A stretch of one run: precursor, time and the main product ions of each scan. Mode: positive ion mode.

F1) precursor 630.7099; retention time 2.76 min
mz,intensity
133.0856,100
144.0767,57
166.0906,47
177.1126,88
188.1044,33
210.1174,24
221.1384,23
283.1763,20
628.6816,76
629.0164,77

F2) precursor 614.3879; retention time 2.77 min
mz,intensity
89.0596,20
102.0673,17
133.0851,100
144.0775,20
146.0955,15
166.0920,12
177.1127,78
221.1384,16
283.1755,13
437.2358,16

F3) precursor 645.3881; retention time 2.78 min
mz,intensity
89.0585,22
133.0858,100
144.0773,34
166.0909,43
177.1139,59
188.1029,39
210.1180,29
221.1400,30
643.3555,54
643.6893,63

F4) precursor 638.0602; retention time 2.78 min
mz,intensity
89.0595,28
102.0675,13
133.0857,100
144.0771,14
166.0903,9
175.0952,6
177.1124,63
188.1030,8
221.1395,23
283.1808,12

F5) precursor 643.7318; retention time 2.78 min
mz,intensity
89.0590,20
133.0857,100
144.0770,19
166.0907,29
177.1128,79
188.1029,26
199.1249,12
210.1167,14
221.1397,33
283.1760,14

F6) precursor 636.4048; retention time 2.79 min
mz,intensity
89.0582,36
102.0666,11
124.0801,9
131.0667,9
133.0853,100
144.0762,9
146.0916,7
177.1114,66
221.1393,22
283.1761,14

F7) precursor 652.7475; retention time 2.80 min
mz,intensity
87.0441,8
89.0589,19
102.0667,6
133.0858,100
134.0938,6
175.0981,10
177.1121,45
199.0940,6
221.1391,18
283.1782,11

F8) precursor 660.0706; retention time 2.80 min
mz,intensity
89.0592,23
102.0628,11
133.0859,100
144.0769,9
146.0936,12
177.1119,52
221.1379,20
283.1720,16
437.2351,9
481.2652,12

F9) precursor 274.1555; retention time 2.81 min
mz,intensity
115.0538,11
123.0440,15
133.0631,10
143.0490,19
147.0430,30
152.1052,11
161.0610,20
171.0427,18
189.0559,100
190.0556,7

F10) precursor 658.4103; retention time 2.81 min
mz,intensity
89.0588,11
133.0860,100
144.0755,7
166.0883,9
177.1123,56
188.1038,8
221.1414,14
283.1761,11
525.2840,12
569.3133,7

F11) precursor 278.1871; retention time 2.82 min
mz,intensity
86.0952,26
112.0763,100
123.0442,56
124.0495,14
131.0492,63
147.0799,23
149.0589,70
168.1407,55
169.1392,13
193.0851,19

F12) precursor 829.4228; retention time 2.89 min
mz,intensity
146.0593,4
250.1559,100
251.1612,17
282.1130,3
310.1918,12
312.2122,4
338.1889,14
356.1999,8
474.2074,6
723.3507,6

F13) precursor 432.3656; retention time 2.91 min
mz,intensity
107.0855,5
112.0755,14
159.1158,5
161.1298,7
255.2156,6
273.2228,11
398.3441,9
414.3387,100
415.3416,27
416.3525,19

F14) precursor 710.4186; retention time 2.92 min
mz,intensity
293.1303,36
299.1023,14
459.2084,17
460.2200,29
511.2665,19
585.3083,100
586.3061,36
587.3123,18
622.0341,18
708.3710,33

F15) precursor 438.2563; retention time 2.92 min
mz,intensity
126.0918,10
130.0648,100
131.0684,14
161.1319,8
166.0857,10
251.1295,6
291.1696,11
399.3459,6
417.3558,25
435.3707,7

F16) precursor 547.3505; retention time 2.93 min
mz,intensity
130.0775,4
227.1503,5
299.1770,100
300.1826,68
301.1867,10
422.2430,4
423.2512,16
424.2529,11
494.0126,6
545.3520,6

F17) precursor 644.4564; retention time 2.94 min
mz,intensity
156.0764,100
208.1416,23
254.1536,55
492.3253,33
510.3449,26
546.3460,19
602.0185,26
608.4012,36
626.4137,58
627.4131,31

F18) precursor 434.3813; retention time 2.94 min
mz,intensity
112.0755,25
144.0446,3
161.1318,5
162.1370,3
255.2103,8
273.2254,6
414.3380,100
415.3419,40
416.3504,17
417.3579,4

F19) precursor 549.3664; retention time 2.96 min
mz,intensity
136.1125,5
166.0864,5
299.1772,31
300.1826,52
301.1924,100
302.1947,20
424.2617,90
425.2656,29
426.2762,76
427.2791,19

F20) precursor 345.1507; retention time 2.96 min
mz,intensity
165.0712,24
166.0777,64
167.0815,8
183.0780,2
193.0767,5
201.0472,100
202.0501,14
203.0439,25

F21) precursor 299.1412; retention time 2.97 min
mz,intensity
105.0702,22
107.0485,100
108.0501,8
117.0684,7
133.0643,88
134.0680,10
145.0642,41
245.0988,21
248.0871,9
263.1066,8

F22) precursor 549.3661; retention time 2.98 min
mz,intensity
299.1768,47
300.1841,100
301.1875,19
302.1903,2
424.2607,11
425.2679,19
426.2734,6

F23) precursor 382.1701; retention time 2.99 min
mz,intensity
134.0461,3
182.0500,100
183.0524,9
184.0464,5
194.0498,30
195.0514,3
250.1134,49
251.1150,5

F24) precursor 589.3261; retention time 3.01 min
mz,intensity
187.1459,3
281.1333,3
297.1255,13
299.1401,42
300.1433,4
406.2209,3
464.2213,35
465.2253,13
466.2358,100
467.2395,19

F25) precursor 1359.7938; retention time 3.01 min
mz,intensity
201.1647,20
203.1808,20
235.1340,30
391.3020,24
437.3067,100
438.3093,28
453.3011,29
455.3170,54
456.3195,21
481.2960,24

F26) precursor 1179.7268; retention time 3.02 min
mz,intensity
187.1481,29
391.3008,45
409.3127,31
419.2960,28
437.3065,100
438.3108,28
453.3035,48
455.3191,89
456.3202,29
481.2962,59

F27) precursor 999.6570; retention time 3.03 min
mz,intensity
187.1491,42
201.1644,49
203.1803,43
235.1338,53
391.3007,42
435.2913,36
437.3066,100
453.3020,34
455.3170,37
481.2963,41

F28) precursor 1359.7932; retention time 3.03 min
mz,intensity
187.1473,21
203.1795,25
235.1337,31
391.3007,24
435.2924,20
437.3059,100
438.3107,30
453.3022,29
455.3182,58
481.2961,32

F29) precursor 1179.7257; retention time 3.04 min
mz,intensity
187.1488,38
201.1645,34
391.3006,62
409.3108,36
419.2964,32
435.2926,39
437.3058,100
453.3027,70
455.3187,95
481.2968,74

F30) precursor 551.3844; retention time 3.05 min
mz,intensity
166.0876,4
180.1033,4
299.1772,13
300.1839,25
301.1917,79
302.1955,15
425.2674,4
426.2769,100
427.2782,30
549.3403,4

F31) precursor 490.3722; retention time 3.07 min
mz,intensity
161.1339,26
255.2135,21
273.2219,68
274.2265,15
383.2945,27
412.3232,36
413.3231,12
430.3327,100
431.3348,33
472.3440,16

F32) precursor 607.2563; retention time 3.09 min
mz,intensity
168.1021,19
180.1005,7
259.1434,5
299.1364,6
301.1508,7
315.0507,100
316.0589,16
317.0583,7
464.2191,5
480.1386,13

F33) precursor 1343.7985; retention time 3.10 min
mz,intensity
187.1489,25
391.3014,41
419.2960,35
437.3058,100
438.3109,34
439.3218,26
455.3167,72
456.3199,30
465.2992,30
483.3122,36

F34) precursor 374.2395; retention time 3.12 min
mz,intensity
206.0831,4
220.0985,20
221.1085,27
222.1113,5
235.1233,46
236.1297,8
247.9199,3
249.1404,54
250.1476,100
251.1506,13

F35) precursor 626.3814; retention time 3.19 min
mz,intensity
339.2693,6
414.3029,13
415.3019,5
478.9909,4
540.0121,4
541.0104,13
559.0242,5
622.0316,6
623.0340,100
624.0374,34

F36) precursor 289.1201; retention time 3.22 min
mz,intensity
105.0702,13
123.0447,11
133.0639,12
151.0400,100
152.0419,9
195.0891,12
209.1072,10
231.1145,11
244.0946,44
261.1314,9

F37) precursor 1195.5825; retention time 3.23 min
mz,intensity
155.0689,13
163.0579,16
295.1018,21
331.2269,11
427.2879,11
445.2975,100
446.3023,24
447.3052,8
607.3500,28
608.3583,10

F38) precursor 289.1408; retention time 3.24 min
mz,intensity
151.0401,16
187.0761,45
188.0817,17
199.0726,7
199.1233,21
210.1141,8
216.1021,17
243.0865,13
244.0970,100
245.0981,16

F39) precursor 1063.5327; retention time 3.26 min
mz,intensity
145.0505,8
163.0609,10
295.1042,9
325.1140,10
331.2302,12
427.2856,10
445.2968,100
446.3004,25
447.3017,5
607.3517,11

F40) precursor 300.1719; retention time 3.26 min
mz,intensity
115.0539,6
131.0478,8
138.0912,6
141.0703,74
149.0587,6
169.0654,100
170.0683,11
187.0754,12
197.0603,31
215.0714,23

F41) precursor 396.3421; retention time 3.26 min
mz,intensity
98.0942,100
121.1001,18
126.1232,17
133.1015,18
145.1069,15
157.1078,19
159.1203,18
164.1447,23
171.1218,14
394.2816,25

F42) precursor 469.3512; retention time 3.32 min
mz,intensity
119.0855,53
133.1019,61
145.1010,60
173.1335,56
187.1492,100
199.1492,82
201.1649,97
203.1444,52
213.1655,52
405.3185,51

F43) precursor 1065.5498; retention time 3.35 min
mz,intensity
145.0519,23
155.0706,12
163.0600,44
295.1029,32
315.2335,14
325.1181,21
429.3021,14
447.3126,100
448.3105,30
609.3691,38

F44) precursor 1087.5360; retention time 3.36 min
mz,intensity
141.0618,37
144.0641,33
155.0702,100
159.0554,37
161.0717,35
203.0996,69
205.1015,33
213.1205,35
277.1253,34
447.3241,34

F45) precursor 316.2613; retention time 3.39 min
mz,intensity
85.0276,100
86.0314,7
95.0836,5
129.0751,7
131.0893,6
144.1034,14
145.1025,5
191.1066,9
203.0449,5
257.1718,12

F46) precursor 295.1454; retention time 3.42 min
mz,intensity
93.0686,12
103.0547,11
107.0486,91
121.0643,100
122.0660,8
145.0616,14
147.0771,9
149.0619,8
171.0814,6
173.0573,9

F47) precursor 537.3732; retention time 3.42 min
mz,intensity
110.0714,33
156.0769,100
319.2427,7
337.2676,11
475.2455,8
492.3269,30
493.3263,11
510.3336,20
511.3391,8
528.3487,15

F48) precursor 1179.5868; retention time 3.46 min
mz,intensity
155.0721,23
163.0628,12
295.1040,29
315.2325,14
411.2874,16
429.3041,100
430.3075,34
477.2804,11
591.3541,62
592.3571,18

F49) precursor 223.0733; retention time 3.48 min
mz,intensity
169.0356,32
171.0139,12
190.9760,16
191.0022,83
192.0036,16
196.9758,20
207.0340,60
208.0361,21
209.0119,100
210.0131,21

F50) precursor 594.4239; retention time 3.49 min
mz,intensity
84.0803,11
107.0855,13
109.1012,7
121.0989,7
144.1035,35
147.1165,7
149.1310,8
304.1422,49
306.1567,100
307.1601,13

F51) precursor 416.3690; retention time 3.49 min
mz,intensity
147.1173,17
159.1167,14
161.1328,92
162.1349,14
255.2123,69
256.2151,15
273.2224,100
274.2266,15
398.3442,80
399.3493,28

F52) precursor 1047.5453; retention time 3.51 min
mz,intensity
163.0614,13
295.1048,11
315.2352,15
325.1116,6
411.2933,16
429.3036,100
430.3069,23
477.2892,7
591.3575,32
592.3668,9

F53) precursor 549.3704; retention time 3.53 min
mz,intensity
147.1162,13
257.1710,27
285.1627,20
299.1759,40
300.1854,97
301.1864,15
424.2651,100
425.2664,27
426.2719,18
547.3622,18

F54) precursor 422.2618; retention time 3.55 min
mz,intensity
108.0809,6
130.0653,100
131.0681,12
150.0914,4
168.1030,40
169.1060,5
180.1031,31
181.1042,5
286.0280,6
293.1895,6

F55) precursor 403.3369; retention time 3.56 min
mz,intensity
159.1190,36
161.1321,37
173.1324,38
213.1650,41
227.1823,34
253.1988,51
255.2098,33
385.3140,100
400.3611,38
401.3619,58

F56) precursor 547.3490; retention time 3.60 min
mz,intensity
255.1503,43
256.1526,7
271.1438,2
362.2285,4
422.2459,100
423.2480,30
424.2545,4

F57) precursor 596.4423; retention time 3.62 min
mz,intensity
84.0789,21
95.0853,12
121.0989,13
137.1304,15
144.1023,46
149.1347,10
304.1402,49
306.1556,100
307.1608,10
470.2596,7

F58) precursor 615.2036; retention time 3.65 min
mz,intensity
123.0460,8
163.0646,8
169.0930,10
180.1023,100
181.1038,11
253.0773,7
492.1507,10
556.1736,52
557.1724,13
583.2430,8

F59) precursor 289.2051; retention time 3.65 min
mz,intensity
199.0891,44
213.1035,50
228.1288,66
229.1304,39
242.1377,22
243.1525,100
244.1575,18
257.1669,49
258.1743,100
259.1766,28

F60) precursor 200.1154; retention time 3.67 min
mz,intensity
106.0648,17
107.0739,13
108.0459,11
108.0791,3
109.0513,100
110.0569,9
167.0745,3
168.0583,3
184.0726,2
185.0832,9

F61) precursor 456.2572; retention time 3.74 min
mz,intensity
147.0818,29
149.0960,31
159.0814,27
161.0954,14
165.0909,23
175.1114,12
187.1133,40
285.1863,27
303.1988,100
304.2026,17

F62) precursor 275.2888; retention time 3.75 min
mz,intensity
88.0751,13
102.0934,9
106.0865,29
108.0832,5
119.0858,8
147.1194,4
212.2414,19
230.2522,12
256.2662,100
257.2691,13

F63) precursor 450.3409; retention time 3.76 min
mz,intensity
133.1027,36
158.0836,34
161.1327,35
175.1490,32
201.1653,73
215.1818,44
321.2630,52
339.2713,83
414.3030,100
415.3062,36

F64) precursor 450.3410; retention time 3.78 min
mz,intensity
147.1183,45
158.0817,48
161.1347,51
175.1483,36
177.1304,41
201.1650,72
215.1818,68
321.2606,75
339.2720,69
414.3052,100

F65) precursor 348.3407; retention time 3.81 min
mz,intensity
91.0535,48
104.0649,6
119.0853,100
120.0922,9
172.0400,6
228.2310,20
247.9358,6
256.2679,92
257.2697,13
285.2100,7

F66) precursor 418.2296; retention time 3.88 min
mz,intensity
130.0647,100
131.0690,12
152.0729,10
159.1174,11
229.1370,34
273.1613,8
289.1584,57
290.1578,16
301.1575,41
302.1622,8

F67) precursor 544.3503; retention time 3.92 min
mz,intensity
162.1127,66
199.1494,34
209.1327,30
213.1653,34
227.1478,39
227.1809,30
236.0928,55
319.2433,35
337.2562,100
490.3008,80

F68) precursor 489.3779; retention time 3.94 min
mz,intensity
159.1182,23
161.1348,23
163.1479,21
177.1640,31
187.1491,35
189.1666,63
201.1661,65
205.1606,100
219.1754,50
407.3338,41

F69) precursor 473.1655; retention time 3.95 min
mz,intensity
121.1017,59
161.1328,52
173.1311,42
175.1481,68
177.1686,44
189.1656,71
199.1501,41
201.1650,100
205.1626,72
407.3326,42

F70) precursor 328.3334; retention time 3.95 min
mz,intensity
95.0864,23
112.0729,25
123.0447,77
149.0623,30
175.0397,38
183.0764,22
186.1490,37
186.2243,56
188.1672,100
243.0666,37

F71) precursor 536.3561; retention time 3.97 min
mz,intensity
104.1064,19
124.9997,10
184.0746,100
185.0789,6
258.1074,5
518.3290,9
520.3468,10
533.3474,9
533.3864,5
534.3563,7

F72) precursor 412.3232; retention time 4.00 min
mz,intensity
105.0702,72
133.1042,63
161.1325,86
173.1321,69
201.1340,41
217.1978,52
234.2271,100
252.2406,56
285.1841,44
409.2523,78

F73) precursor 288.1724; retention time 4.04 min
mz,intensity
119.0892,4
131.0919,4
135.0446,100
135.0840,4
136.0472,6
138.0919,36
153.1179,6
173.1000,4
197.1302,4
211.1504,6

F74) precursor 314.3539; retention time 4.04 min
mz,intensity
81.0691,13
105.0704,12
107.0841,12
145.0999,11
156.1771,22
174.1847,96
184.2059,14
186.2231,100
187.2258,11
253.2005,18

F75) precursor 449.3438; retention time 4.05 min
mz,intensity
147.1170,10
159.1166,9
173.1341,15
175.1104,11
253.1992,53
271.2091,100
272.2111,26
287.2082,11
289.2212,38
413.3127,9

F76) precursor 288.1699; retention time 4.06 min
mz,intensity
105.0316,3
112.0751,3
135.0442,100
136.0482,8
137.0522,3
138.0926,32
139.0933,5
152.1097,4
153.1170,4
173.1304,2

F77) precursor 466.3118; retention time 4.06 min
mz,intensity
86.0980,5
104.1088,13
125.0020,7
135.1143,5
160.0608,5
184.0738,100
185.0795,6
186.0826,4
191.1097,5
205.1627,4

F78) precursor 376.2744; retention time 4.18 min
mz,intensity
125.0715,9
208.1480,13
209.1313,66
218.1310,25
275.1793,31
292.2045,84
293.1902,43
302.1893,100
303.1936,17
358.2497,9

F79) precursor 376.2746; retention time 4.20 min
mz,intensity
208.1451,17
209.1304,76
218.1311,32
219.1162,9
275.1773,43
292.2051,91
293.1896,51
302.1887,100
303.1919,20
358.2527,9

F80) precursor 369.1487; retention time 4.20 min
mz,intensity
117.0335,11
145.0288,61
146.0347,8
149.0606,8
161.0613,21
177.0559,100
178.0607,11
225.0939,7
253.0883,22
285.1161,14

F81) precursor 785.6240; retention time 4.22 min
mz,intensity
135.1166,7
147.1175,6
339.2759,13
340.2721,8
357.2810,100
358.2837,24
391.1193,26
415.2872,34
416.2884,9
503.3720,6

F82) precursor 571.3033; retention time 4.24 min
mz,intensity
112.0745,2
135.0440,8
173.0619,3
201.0568,50
202.0617,7
286.1466,100
287.1490,23

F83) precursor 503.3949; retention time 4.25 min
mz,intensity
137.0984,78
147.1154,39
173.1351,75
180.1103,47
185.1323,48
189.1308,42
250.2531,56
358.3410,39
446.2375,40
501.3545,100

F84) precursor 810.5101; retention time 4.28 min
mz,intensity
178.0941,6
196.0994,22
205.1963,10
261.1900,7
354.1220,100
355.1283,24
372.1310,31
413.2759,10
415.2733,7
552.5345,6

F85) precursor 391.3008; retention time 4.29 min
mz,intensity
145.1019,70
147.1173,20
149.1330,26
199.1495,37
201.1656,27
213.1655,27
215.1815,29
309.2607,100
337.2564,20
355.2662,39

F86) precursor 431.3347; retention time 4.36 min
mz,intensity
143.0874,40
145.1023,54
147.1199,42
175.1127,36
197.1365,33
225.1650,43
269.1927,39
287.2070,36
377.2858,41
395.2980,100

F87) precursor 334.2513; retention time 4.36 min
mz,intensity
84.0840,8
86.0791,7
86.0952,20
123.0439,100
124.0483,7
137.0628,7
149.0634,7
154.1207,10
224.2046,20
249.1559,6

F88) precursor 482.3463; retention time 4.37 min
mz,intensity
145.1005,18
149.0980,100
149.1349,14
150.1018,16
189.1289,67
199.1502,17
201.1642,12
206.1088,18
309.2656,17
310.2632,15

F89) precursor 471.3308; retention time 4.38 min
mz,intensity
125.0020,16
147.1187,9
159.1175,8
165.0935,13
178.0490,9
184.0758,100
185.0794,15
189.1224,8
196.0625,21
435.2761,8

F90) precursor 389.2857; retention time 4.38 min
mz,intensity
145.1020,49
147.1177,99
159.1184,32
199.1509,63
211.1526,28
213.1655,53
229.1609,27
307.2463,36
325.2559,100
353.2525,43

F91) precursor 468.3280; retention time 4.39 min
mz,intensity
151.0767,14
172.1015,17
175.1118,24
184.0750,100
189.1238,25
191.1064,14
196.0613,10
225.1711,12
395.3056,15
433.2413,15

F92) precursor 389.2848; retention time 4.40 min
mz,intensity
145.1031,43
147.1183,100
197.1345,19
199.1499,51
211.1496,31
213.1649,43
307.2476,22
325.2563,76
326.2576,20
353.2494,20

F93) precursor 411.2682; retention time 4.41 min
mz,intensity
93.0724,45
121.1030,45
159.1186,46
167.0954,83
185.1329,75
213.1665,49
225.1695,57
253.1938,93
318.2874,46
395.3014,100

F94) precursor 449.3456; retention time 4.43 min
mz,intensity
115.0762,20
145.1029,18
175.1496,33
189.1660,48
281.2294,21
287.2053,32
299.2425,22
305.2143,100
306.2171,21
317.2495,48

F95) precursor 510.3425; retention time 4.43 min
mz,intensity
135.1187,20
147.1163,20
201.1652,50
215.1826,38
218.0848,29
236.0943,100
321.2620,30
339.2716,50
492.3157,61
493.3178,26

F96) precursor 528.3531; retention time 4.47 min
mz,intensity
161.1346,30
201.1656,41
211.1498,37
215.1807,52
229.1616,39
236.0940,84
321.2622,38
339.2727,78
492.3174,100
493.3203,40

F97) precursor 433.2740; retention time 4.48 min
mz,intensity
107.0853,23
119.0863,65
135.0820,42
135.1196,28
161.1358,70
185.1333,28
289.2187,47
331.2292,100
332.2296,51
375.2497,44

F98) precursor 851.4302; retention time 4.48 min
mz,intensity
285.2455,13
433.2620,15
434.2662,20
435.2793,35
437.1981,100
437.2871,29
438.2031,38
438.2970,13
439.3107,33
440.3078,7

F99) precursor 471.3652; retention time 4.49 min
mz,intensity
145.1033,34
173.1352,26
175.1503,23
177.1652,29
187.1512,47
189.1648,45
201.1664,100
203.1827,20
205.1615,63
407.3355,25

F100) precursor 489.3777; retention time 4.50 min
mz,intensity
119.0852,15
147.1182,77
177.1647,35
187.1490,41
189.1677,17
196.0629,28
201.1648,92
205.1608,100
219.1768,24
407.3318,15

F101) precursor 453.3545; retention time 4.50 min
mz,intensity
121.1016,29
145.1041,22
159.1166,24
173.1335,21
175.1513,29
177.1666,38
187.1513,43
189.1648,24
201.1653,74
205.1598,100

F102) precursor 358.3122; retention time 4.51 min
mz,intensity
85.0295,69
103.0804,8
144.1028,29
186.2264,11
197.1415,7
197.1876,6
216.1990,9
299.2263,31
300.2340,17
356.3588,100

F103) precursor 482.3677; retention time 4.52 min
mz,intensity
149.0980,45
184.0761,11
189.1300,31
203.1452,7
236.2424,6
285.2402,7
322.2769,100
323.2789,18
427.3591,6
479.2456,8

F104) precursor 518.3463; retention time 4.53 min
mz,intensity
139.0525,5
147.1090,3
175.1514,3
184.0745,100
185.0813,11
258.1154,2
500.3791,5
501.3764,2
515.3636,4
516.3729,4

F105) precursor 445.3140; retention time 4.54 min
mz,intensity
109.0650,23
173.0981,34
227.1457,35
265.1616,24
301.1847,30
331.2314,32
391.2695,25
409.2795,64
427.2904,100
428.2938,31

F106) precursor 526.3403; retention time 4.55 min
mz,intensity
145.1022,26
149.1333,16
199.1495,13
201.1675,10
215.1828,10
309.2614,100
310.2652,24
337.2562,27
355.2666,38
356.2711,11

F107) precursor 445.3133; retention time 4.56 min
mz,intensity
165.1288,24
173.0977,26
181.1238,23
227.1460,29
265.1617,23
301.1825,27
331.2308,28
409.2786,52
427.2887,100
428.2928,29

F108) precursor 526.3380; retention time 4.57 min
mz,intensity
145.1021,29
147.1179,11
149.1332,17
199.1511,14
213.1657,12
215.1806,13
309.2614,100
310.2646,23
337.2562,23
355.2667,39

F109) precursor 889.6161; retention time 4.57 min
mz,intensity
295.2103,5
313.2198,5
331.2305,25
332.2316,5
409.2807,5
427.2893,21
428.2910,6
445.3002,100
446.3036,30
447.3082,5

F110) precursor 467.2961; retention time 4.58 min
mz,intensity
104.1063,18
125.0004,5
147.1188,3
151.0789,3
173.1370,3
184.0754,100
185.0798,3
189.1615,3
285.2452,5
350.3104,5

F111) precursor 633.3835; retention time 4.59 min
mz,intensity
85.0306,36
91.0546,35
105.0702,43
122.0258,45
130.0890,49
144.1024,100
145.1005,39
274.1176,48
411.2598,69
472.3424,33

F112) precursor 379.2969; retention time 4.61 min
mz,intensity
105.0704,75
119.0851,73
143.0861,44
145.1017,100
173.0777,50
187.1472,67
267.9415,36
331.2151,50
364.3271,62
377.2551,42

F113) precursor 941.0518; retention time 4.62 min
mz,intensity
129.1038,12
187.1094,100
188.1101,11
197.1305,4
209.0953,8
240.1378,4
242.1912,6
298.1449,11
316.1494,5
646.3690,7

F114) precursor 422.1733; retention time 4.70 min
mz,intensity
201.0829,4
242.1127,7
256.1275,11
270.1436,100
271.1468,19
282.1442,4
284.1596,26
285.1642,7
342.1674,6
344.1795,12

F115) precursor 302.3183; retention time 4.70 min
mz,intensity
106.0879,78
121.0999,21
142.0709,24
143.0836,30
171.1144,28
185.1101,21
284.2973,100

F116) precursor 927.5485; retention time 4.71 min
mz,intensity
171.1131,20
187.1086,81
310.2141,18
343.1429,18
371.1428,94
456.2346,27
484.2289,100
485.2298,24
583.2981,45
723.3648,20

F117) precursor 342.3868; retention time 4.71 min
mz,intensity
184.2033,18
186.2254,100
187.2292,17
200.1998,33
202.2179,84
221.0495,16
231.1096,32

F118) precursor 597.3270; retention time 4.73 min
mz,intensity
95.0855,6
98.9822,5
155.0132,14
173.0231,5
245.2294,5
261.0461,7
263.2463,4
337.2776,100
338.2824,29
339.2854,4

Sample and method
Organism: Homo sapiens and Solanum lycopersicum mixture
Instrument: maXis
Sample: material: mixture of human serum (NIST SRM 1950), human fecal extracts and tomato seedling extract; serum percent: 25; extract: 70/30 methanol/water, SPE Oasis HLB
Study: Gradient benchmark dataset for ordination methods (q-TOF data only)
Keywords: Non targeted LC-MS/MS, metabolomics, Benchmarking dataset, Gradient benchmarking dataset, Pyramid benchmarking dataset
